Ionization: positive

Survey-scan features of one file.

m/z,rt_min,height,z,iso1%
147.038,3.01,3.8e3,-,-
316.053,3.02,2.1e4,-,-
188.918,3.02,1.2e4,-,-
231.907,3.02,1.1e4,-,-
273.955,3.02,9.1e3,-,-
167.013,3.02,1.7e4,-,-
272.936,3.02,8.0e3,-,-
541.282,3.02,6.7e3,-,-
218.151,3.02,5.6e3,-,-
257.975,3.02,4.8e3,-,-
236.070,3.02,3.3e3,-,-
783.853,3.03,9.8e3,2,77
472.771,3.03,6.1e3,2,63
535.551,3.03,5.1e3,-,-
218.977,3.03,4.0e3,-,-
613.337,3.03,8.6e3,-,-
830.414,3.03,7.4e3,2,80
608.382,3.04,1.6e4,1,25
547.769,3.04,1.1e4,2,85
566.596,3.04,5.9e3,3,78
407.920,3.04,5.5e3,3,69
425.456,3.04,5.4e3,-,-
665.347,3.04,5.2e3,-,-
126.991,3.04,5.1e3,-,-
643.322,3.05,1.5e4,3,98
492.231,3.05,3.5e3,2,54
647.339,3.05,3.3e3,-,-
779.894,3.05,1.2e4,2,86
532.915,3.05,8.5e3,3,79
399.939,3.05,8.1e3,-,-
239.966,3.05,7.3e3,-,-
646.845,3.05,4.8e3,-,-
185.114,3.05,4.0e3,-,-
400.191,3.06,5.8e3,-,-
374.304,3.06,3.3e3,-,-
588.867,3.07,1.1e4,2,73
689.108,3.07,3.6e3,-,-
558.276,3.08,1.5e4,3,88
505.765,3.08,1.1e4,2,58
609.805,3.08,9.1e3,-,-
308.831,3.08,7.8e3,3,47
609.560,3.08,7.3e3,2,92
828.920,3.08,5.2e3,-,-
462.745,3.08,5.0e3,-,-
837.412,3.08,4.9e3,-,-
721.353,3.08,4.9e3,2,83
571.265,3.08,3.4e3,-,-
736.387,3.08,3.4e3,-,-
481.236,3.08,1.7e4,3,84
817.935,3.08,1.0e4,2,91
737.386,3.08,5.6e3,-,-
627.650,3.08,4.6e3,3,90
837.398,3.08,4.2e3,-,-
552.951,3.08,3.4e3,3,118
556.988,3.09,7.1e3,3,98
491.258,3.09,5.5e3,3,97
257.979,3.09,4.6e3,-,-
652.409,3.09,1.0e4,1,28
541.786,3.09,6.1e3,2,54
657.361,3.09,5.5e3,-,-
558.829,3.09,5.2e3,1,55
273.951,3.09,4.7e3,-,-
792.430,3.09,4.6e3,2,65
486.286,3.09,3.7e3,-,-
582.298,3.09,3.5e3,2,59
422.733,3.10,4.5e3,-,-
541.282,3.10,4.3e3,-,-
675.100,3.10,3.6e3,-,-
539.301,3.10,8.0e3,3,83
443.010,3.10,4.7e3,-,-
548.052,3.10,4.2e3,2,36
243.206,3.11,1.5e4,-,-
442.758,3.11,5.5e3,2,65
406.863,3.11,4.9e3,3,62
547.803,3.11,4.0e3,2,80
497.213,3.11,1.3e4,3,71
651.322,3.11,1.3e4,3,91
498.228,3.11,4.4e3,-,-
598.975,3.11,3.9e3,-,-
497.542,3.12,8.3e3,-,-
481.753,3.12,6.2e3,2,69
681.355,3.12,5.0e3,-,-
503.734,3.12,3.3e3,-,-
680.362,3.12,1.4e4,-,-
940.508,3.12,1.3e4,-,-
470.983,3.12,1.1e4,-,-
556.323,3.12,9.0e3,3,109
236.999,3.12,4.9e3,-,-
185.024,3.12,4.2e3,-,-
793.438,3.12,3.4e3,-,-
461.756,3.12,3.4e3,-,-
637.872,3.13,7.1e3,2,74
936.424,3.13,5.5e3,-,-
675.630,3.13,5.4e3,3,105
500.730,3.13,3.6e3,-,-
936.568,3.13,3.5e3,-,-
935.987,3.13,7.9e3,-,-
936.273,3.13,6.3e3,-,-
935.847,3.13,5.1e3,-,-
936.412,3.13,4.2e3,-,-
